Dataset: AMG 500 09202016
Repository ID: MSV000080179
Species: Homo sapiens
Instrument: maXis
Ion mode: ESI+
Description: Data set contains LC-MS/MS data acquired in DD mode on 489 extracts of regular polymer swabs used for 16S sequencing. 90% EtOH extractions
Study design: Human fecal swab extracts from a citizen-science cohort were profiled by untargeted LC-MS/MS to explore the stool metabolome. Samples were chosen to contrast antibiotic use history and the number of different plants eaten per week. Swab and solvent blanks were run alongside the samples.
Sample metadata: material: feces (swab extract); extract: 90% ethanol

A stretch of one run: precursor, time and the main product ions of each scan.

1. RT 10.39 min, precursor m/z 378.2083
<masses>118.9531 140.9987 151.0051 226.8954 256.0390 274.8027 274.8937 332.8597 335.1636 353.1715 354.1805 354.8092 355.1931 356.1956</masses>
<heights>11 11 10 10 10 10 12 10 30 33 20 13 100 43</heights>

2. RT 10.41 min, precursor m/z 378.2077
<masses>226.8883 227.0391 312.8604 330.8265 332.8691 333.1711 334.8591 335.1675 336.1717 337.1824 353.1771 354.1894 355.1917 356.1944</masses>
<heights>8 8 8 8 9 13 10 22 11 17 10 11 100 23</heights>

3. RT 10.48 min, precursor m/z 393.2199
<masses>149.0240 164.9967 192.0300 247.0977 258.9260 311.1609 325.1436 327.1595 329.1761 347.1846 348.1912 349.2087 365.1970 370.2094</masses>
<heights>49 13 12 13 13 19 18 40 43 100 53 12 69 14</heights>

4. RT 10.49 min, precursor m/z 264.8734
<masses>93.0691 116.9689 125.1279 155.0191 163.0081 190.8743 208.8790 226.8944 227.8984 238.8867 241.0510 246.8680 253.8756 254.8892</masses>
<heights>18 20 22 19 19 40 52 100 32 36 23 26 36 38</heights>

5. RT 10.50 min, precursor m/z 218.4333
<masses>85.0980 97.9676 101.0557 115.9789 129.9774 131.9735 150.9808 154.9917 173.0836 175.9815 194.9978 209.0720 213.9007 215.8946</masses>
<heights>43 33 34 28 42 100 33 76 52 43 34 40 37 31</heights>

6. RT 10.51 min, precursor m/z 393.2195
<masses>155.0201 165.0427 167.0676 179.0488 180.8842 209.1044 266.9102 307.1295 327.1635 329.1777 347.1855 348.1897 365.1974 370.2029</masses>
<heights>20 21 21 31 36 19 22 35 46 51 100 28 48 34</heights>

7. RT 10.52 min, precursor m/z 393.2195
<masses>90.9507 149.0247 179.8158 254.8921 299.1322 305.1198 309.1515 325.1427 327.1602 329.1799 330.1786 347.1885 348.1891 365.1979</masses>
<heights>18 40 13 15 14 15 14 26 23 31 15 100 15 44</heights>

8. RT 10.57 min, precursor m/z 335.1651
<masses>172.9852 175.0024 217.8544 226.8964 258.8613 266.8624 276.8751 282.8782 291.1194 291.1430 311.8641 333.1537 333.1774 335.1678</masses>
<heights>23 28 26 75 26 28 29 25 31 23 28 24 23 100</heights>

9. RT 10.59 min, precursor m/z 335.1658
<masses>147.0111 164.9939 173.1413 187.9337 199.8718 224.8967 253.8761 254.8896 276.8761 288.8730 309.8681 329.8612 333.1499 335.1673</masses>
<heights>19 19 25 19 20 37 20 21 34 19 21 41 89 100</heights>

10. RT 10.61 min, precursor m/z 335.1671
<masses>151.9898 162.9725 180.8865 208.8907 226.8909 227.1886 249.9690 266.8556 289.1106 309.1406 322.8580 331.8597 333.1552 335.1685</masses>
<heights>24 27 20 20 47 19 20 23 20 19 20 21 57 100</heights>

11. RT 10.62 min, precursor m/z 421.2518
<masses>167.0143 245.0613 255.0646 309.8093 313.2054 333.1724 335.1598 337.1851 353.1728 355.1914 357.2141 360.7057 375.2225 393.2352</masses>
<heights>23 20 28 23 17 18 25 32 19 61 18 26 100 24</heights>

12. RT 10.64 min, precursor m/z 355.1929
<masses>186.9297 224.8925 256.8837 262.0690 269.8622 291.8616 304.8694 308.1222 329.8675 331.8593 333.8583 336.1615 338.3463 355.1885</masses>
<heights>28 26 20 22 23 52 25 25 27 100 21 23 25 20</heights>

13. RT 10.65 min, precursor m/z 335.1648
<masses>85.1007 178.9831 190.8736 199.8671 226.8941 253.8843 254.8863 256.8845 281.8770 282.8839 282.9169 314.1433 333.1540 335.1674</masses>
<heights>24 22 39 26 56 29 35 34 39 48 23 37 55 100</heights>

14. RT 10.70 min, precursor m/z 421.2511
<masses>155.0149 197.0654 272.0972 336.1684 337.1776 353.1774 353.8602 355.1967 357.2064 372.8593 373.2186 375.2172 376.2226 393.2267</masses>
<heights>17 17 17 18 27 45 15 100 40 15 31 92 36 51</heights>

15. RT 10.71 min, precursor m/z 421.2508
<masses>167.0108 255.0709 257.0817 332.1113 334.1536 353.1676 355.1909 357.2078 365.8882 368.9398 370.7967 375.2165 378.4654 393.2300</masses>
<heights>19 23 15 15 19 21 100 24 18 18 26 42 15 18</heights>

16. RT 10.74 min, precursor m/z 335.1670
<masses>190.8726 201.0170 208.8888 214.0476 226.8922 227.1974 243.8870 251.0636 261.8699 282.8811 289.8759 314.1364 333.1523 335.1699</masses>
<heights>20 18 20 18 22 25 19 18 18 22 18 24 54 100</heights>

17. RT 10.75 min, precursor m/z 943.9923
<masses>160.1152 187.9477 188.8819 472.6564 508.7934 531.5414 584.7075 689.0240 772.4527 814.8935 818.6378 897.1553 920.8850 943.9926</masses>
<heights>9 9 11 9 10 11 11 9 10 9 9 11 9 100</heights>

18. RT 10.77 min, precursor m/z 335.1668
<masses>90.9494 146.0037 166.9838 184.9690 215.9030 225.0226 226.8869 239.0614 239.8816 281.8794 286.8773 304.8744 333.1527 335.1657</masses>
<heights>22 16 18 14 16 15 15 15 16 15 17 19 100 60</heights>

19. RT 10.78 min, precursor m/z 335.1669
<masses>124.9685 138.9836 141.0079 151.9827 167.0107 201.0342 223.8757 253.8796 271.8547 279.1037 286.8763 331.1371 333.1474 335.1661</masses>
<heights>28 30 25 28 25 22 21 30 25 25 22 24 94 100</heights>

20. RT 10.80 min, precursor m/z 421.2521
<masses>130.9996 140.9992 165.0109 285.1226 331.2140 335.1667 353.1763 355.1910 356.1919 357.2076 375.2189 376.2276 385.9720 397.4903</masses>
<heights>20 19 28 21 23 45 28 92 54 53 100 27 20 22</heights>

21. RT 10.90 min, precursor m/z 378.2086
<masses>141.0026 146.9870 174.0051 183.0436 187.0045 265.0897 274.8883 335.1673 337.1776 351.1598 353.1896 355.1925 356.2000 357.2106</masses>
<heights>7 7 7 7 7 7 7 48 28 10 22 100 26 13</heights>

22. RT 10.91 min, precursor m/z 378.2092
<masses>131.9845 133.9678 140.9991 143.0109 174.0033 179.0514 189.0056 257.0943 333.1516 335.1624 336.1668 352.1953 355.1944 356.1921</masses>
<heights>6 7 13 8 6 6 7 6 23 31 9 6 100 17</heights>

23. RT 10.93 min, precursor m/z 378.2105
<masses>146.9904 174.9974 314.8659 330.8260 333.1616 335.1638 336.1711 337.1834 338.1821 351.1696 353.1764 355.1918 356.1899 378.2150</masses>
<heights>4 5 5 4 7 27 8 15 7 6 18 100 14 4</heights>

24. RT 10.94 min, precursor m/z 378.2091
<masses>138.9862 203.0310 227.1945 333.1527 334.1485 335.1675 336.1690 337.1822 338.1747 351.1859 353.1904 354.1896 355.1933 356.1995</masses>
<heights>6 5 5 8 6 28 15 18 5 11 18 6 100 19</heights>

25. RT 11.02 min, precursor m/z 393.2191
<masses>149.0214 150.0281 172.9849 250.0211 251.0764 327.1595 329.1762 345.1954 347.1850 348.1900 365.1944 366.1978 371.1831 393.2182</masses>
<heights>43 16 16 22 19 23 46 29 100 43 70 21 17 16</heights>

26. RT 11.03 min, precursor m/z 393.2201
<masses>149.0222 169.0534 255.0691 272.0995 307.1346 325.1447 327.1579 329.1699 342.3357 347.1934 348.1915 349.2020 366.2127 367.1980</masses>
<heights>32 14 16 11 19 12 18 25 12 100 29 16 11 19</heights>

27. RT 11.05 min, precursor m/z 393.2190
<masses>145.1003 149.0205 172.9886 228.8946 238.0734 320.1689 325.1493 327.1595 329.1803 347.1848 348.2029 353.9523 365.1873 366.2033</masses>
<heights>9 28 17 10 10 11 11 34 21 100 11 11 14 18</heights>

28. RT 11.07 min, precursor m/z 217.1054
<masses>133.9239 140.9999 146.9656 147.9621 158.9747 168.9928 176.9958 180.9837 193.9502 217.1054</masses>
<heights>10 15 16 13 8 9 13 14 8 100</heights>

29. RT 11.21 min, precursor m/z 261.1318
<masses>144.9954 158.0025 172.9545 175.9645 195.9612 196.9011 200.9873 214.9398 218.0246 233.0037 240.9483 254.9577 255.9216 261.1331</masses>
<heights>10 7 7 7 7 6 6 11 8 8 8 7 8 100</heights>

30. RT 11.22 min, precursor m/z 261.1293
<masses>88.0461 105.0331 132.9581 133.1068 138.9813 141.0752 156.9852 159.9654 166.9842 210.1750 234.8436 238.8920 253.8879 261.1275</masses>
<heights>7 6 7 10 6 11 8 9 17 8 7 6 7 100</heights>

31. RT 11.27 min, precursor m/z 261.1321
<masses>107.0674 113.9604 166.9750 215.9325 221.8839 227.1200 237.9586 241.9669 261.1288</masses>
<heights>15 5 11 12 11 15 22 8 100</heights>

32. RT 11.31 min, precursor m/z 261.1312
<masses>78.0069 80.0468 102.9675 116.9839 161.0213 189.9789 218.8611 219.9465 222.0472 238.0467 238.9951 254.8448 259.0932 261.1281</masses>
<heights>10 17 12 10 11 12 17 12 12 13 12 14 18 100</heights>

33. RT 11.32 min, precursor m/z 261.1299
<masses>146.9710 166.9832 175.9071 181.0289 183.0337 200.1983 200.9961 228.1538 236.8916 236.9493 238.9768 253.9284 259.1138 261.1335</masses>
<heights>10 14 9 12 12 8 10 9 6 8 6 9 8 100</heights>

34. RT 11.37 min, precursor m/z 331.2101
<masses>126.1382 131.9947 140.1502 160.9903 165.9736 176.9602 190.8307 198.0251 227.2068 247.2393 264.8838 282.8894 329.1885 331.2076</masses>
<heights>8 9 9 8 11 9 8 9 14 8 9 10 12 100</heights>

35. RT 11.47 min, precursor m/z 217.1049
<masses>104.0135 128.9813 132.9043 141.9535 151.9375 195.7962 212.1582 212.2537 217.1049</masses>
<heights>20 18 12 12 15 26 6 5 100</heights>

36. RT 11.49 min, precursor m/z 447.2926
<masses>84.0433 148.0497 187.0878 199.0433 213.8889 277.0720 299.9216 303.1626 307.9011 318.9272 340.2028 362.9927 445.2737 447.2890</masses>
<heights>6 5 5 4 8 5 5 7 5 8 10 6 15 100</heights>

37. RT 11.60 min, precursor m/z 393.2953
<masses>84.0773 99.0441 113.1381 137.0616 149.0249 150.0242 155.0677 191.0452 297.0740 333.2067 368.8172 386.9747 391.1559 393.2976</masses>
<heights>13 9 12 10 31 10 8 8 11 11 9 12 10 100</heights>

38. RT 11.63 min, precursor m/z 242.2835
<masses>123.1192 137.0083 167.1516 181.1601 183.1745 197.0327 206.9770 211.9029 242.2850</masses>
<heights>9 7 9 6 10 11 13 8 100</heights>

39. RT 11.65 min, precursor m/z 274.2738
<masses>81.0677 98.0960 106.0852 143.0922 146.9738 159.1596 161.1270 179.1419 208.8834 213.2026 254.2421 256.2603 257.2043 274.2746</masses>
<heights>12 8 12 15 9 10 12 9 7 7 7 9 8 100</heights>

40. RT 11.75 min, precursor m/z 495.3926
<masses>81.0691 98.9825 116.9951 119.0910 137.0371 139.0575 184.0735 267.1787 281.1350 286.1689 291.1169 377.2574 478.4406 493.4536</masses>
<heights>4 100 20 5 3 4 22 7 5 4 4 4 3 7</heights>

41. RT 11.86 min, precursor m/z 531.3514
<masses>95.0858 98.9845 116.9962 119.0844 121.1050 133.0841 142.1318 179.0785 197.0813 288.1893 356.2625 362.2972 374.3665 531.3481</masses>
<heights>10 8 6 7 7 7 9 8 7 10 6 7 7 100</heights>

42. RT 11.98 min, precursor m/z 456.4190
<masses>83.0807 105.0420 112.0733 119.0821 133.0843 140.1025 145.1024 146.1046 193.0842 203.1780 260.2385 377.1161 440.3954 456.4197</masses>
<heights>5 5 6 4 4 6 6 5 9 5 6 4 5 100</heights>

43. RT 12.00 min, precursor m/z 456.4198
<masses>81.0704 114.0553 126.0455 128.0006 137.0515 137.1359 143.1374 145.1003 203.1487 206.0479 211.0075 216.1761 258.1456 456.4182</masses>
<heights>5 6 5 5 5 5 6 5 4 5 6 4 5 100</heights>

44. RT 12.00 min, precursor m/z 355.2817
<masses>85.1025 92.0643 95.0843 119.0713 121.1015 130.0880 150.1404 213.1635 245.2295 280.3015 336.2350 339.3469 353.1965 355.2805</masses>
<heights>13 10 9 10 9 12 10 10 13 10 13 11 10 100</heights>

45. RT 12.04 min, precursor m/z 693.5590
<masses>254.2852 264.2663 282.2757 309.2809 535.5227 550.5136 552.5366 553.5378 554.5371 690.6154 691.4631 691.5466 691.5969 693.5522</masses>
<heights>4 3 4 6 4 4 100 30 6 6 13 4 10 5</heights>

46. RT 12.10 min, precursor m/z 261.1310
<masses>220.8644 226.9037 231.8969 242.1943 245.1024 259.1165 261.1295</masses>
<heights>11 11 11 7 10 22 100</heights>

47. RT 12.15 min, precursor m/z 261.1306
<masses>95.0831 159.0774 185.8684 193.9114 219.8735 233.8905 233.9133 244.0613 259.1835 261.1293</masses>
<heights>8 9 10 10 5 9 12 13 10 100</heights>

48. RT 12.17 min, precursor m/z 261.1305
<masses>91.0381 146.0783 208.8803 218.1494 219.1025 226.8955 237.8923 259.1193 261.1315</masses>
<heights>9 9 10 9 8 7 9 12 100</heights>

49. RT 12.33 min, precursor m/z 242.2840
<masses>83.0830 85.0971 164.1484 179.1407 183.1833 208.8826 236.8683 242.2853</masses>
<heights>10 7 7 4 9 17 8 100</heights>

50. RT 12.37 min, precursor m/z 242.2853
<masses>84.0810 85.0994 108.0787 112.9563 129.9666 155.9729 165.1628 171.1206 179.1396 220.9854 225.2229 226.8953 232.8915 242.2856</masses>
<heights>6 7 9 8 8 10 6 4 4 11 4 12 4 100</heights>

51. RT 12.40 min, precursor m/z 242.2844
<masses>121.0960 131.9616 133.9854 150.9722 152.0607 194.9685 203.8747 208.8805 210.8891 226.8858 232.8911 242.2870</masses>
<heights>10 12 10 10 11 13 13 13 15 9 11 100</heights>

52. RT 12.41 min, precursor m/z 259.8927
<masses>166.9781 170.1186 190.8717 202.1795 207.9488 207.9960 208.8846 236.8760 236.9998 240.1340 258.2162 258.2467 258.2693 259.8939</masses>
<heights>74 67 72 59 63 61 70 89 72 74 87 80 93 100</heights>

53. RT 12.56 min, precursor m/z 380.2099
<masses>116.9750 169.0114 175.0330 189.0052 202.1060 203.0229 211.0273 278.8504 334.8672 337.1682 339.1852 340.1950 355.1933 359.1977</masses>
<heights>25 27 21 100 19 35 27 20 35 21 38 22 33 33</heights>

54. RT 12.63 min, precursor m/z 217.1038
<masses>75.0251 84.0796 113.9641 118.0291 128.9492 133.9317 135.9262 151.9392 159.9660 166.9789 196.0493 199.1883 210.9237 217.1053</masses>
<heights>11 7 8 9 8 7 9 15 6 8 8 7 9 100</heights>

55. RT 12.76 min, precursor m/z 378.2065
<masses>130.9966 189.0535 214.9301 243.0635 283.0936 295.1165 296.8576 334.8953 335.1680 336.1815 351.1627 353.1840 355.1958 356.1978</masses>
<heights>11 10 11 12 10 14 11 12 33 14 14 19 100 26</heights>

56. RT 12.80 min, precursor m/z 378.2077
<masses>166.9727 173.9810 176.0358 227.1988 258.8633 316.8535 331.8181 333.1495 333.1711 335.1608 336.1668 337.1843 355.1894 356.1910</masses>
<heights>9 10 9 16 9 9 11 9 14 22 25 29 100 24</heights>

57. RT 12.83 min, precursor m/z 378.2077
<masses>219.0366 227.2041 288.1541 314.8528 324.8282 332.8306 335.1630 336.3820 337.1856 351.1818 353.1853 355.1917 356.1925 372.2107</masses>
<heights>18 22 14 40 15 14 45 13 18 23 20 100 25 13</heights>

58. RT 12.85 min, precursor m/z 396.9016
<masses>154.0147 194.8802 216.8873 226.9034 228.8873 229.8852 254.8821 256.0721 256.8849 257.3066 269.0818 330.2016 350.8723 355.1953</masses>
<heights>14 16 17 21 25 13 17 14 29 13 20 17 100 36</heights>

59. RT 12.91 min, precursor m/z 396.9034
<masses>172.0586 220.8635 250.9570 254.8932 256.8859 257.8872 326.9105 327.1570 337.8167 348.1902 348.8795 350.8740 351.8680 355.1869</masses>
<heights>20 29 19 41 100 28 23 27 20 41 30 74 21 51</heights>

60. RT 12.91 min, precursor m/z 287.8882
<masses>84.0879 102.9702 128.8952 180.8854 198.8987 208.8933 226.8892 227.2030 246.8467 254.8894 264.8727 280.8855 282.8822 283.8781</masses>
<heights>11 8 10 14 25 15 48 10 9 21 25 13 100 12</heights>

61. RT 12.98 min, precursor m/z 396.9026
<masses>200.8969 208.8830 210.8769 213.0000 226.8953 228.8618 254.8854 256.8823 285.1723 331.1912 350.8711 351.8660 355.1954 369.7961</masses>
<heights>13 13 11 10 12 10 24 26 10 12 100 12 16 10</heights>

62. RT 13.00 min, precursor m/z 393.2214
<masses>149.0249 159.1208 234.8093 321.2808 327.1582 329.1845 345.1534 345.2161 347.1890 348.1903 349.2121 353.1939 365.2057 366.2025</masses>
<heights>23 20 20 20 35 18 17 27 100 45 19 18 37 27</heights>

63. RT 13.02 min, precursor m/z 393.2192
<masses>116.9604 130.9758 138.9853 199.0050 307.1409 327.1647 329.1695 347.1919 348.1973 348.8666 351.1509 352.8517 365.2002 366.1933</masses>
<heights>16 24 36 19 17 20 18 100 26 20 16 21 36 18</heights>
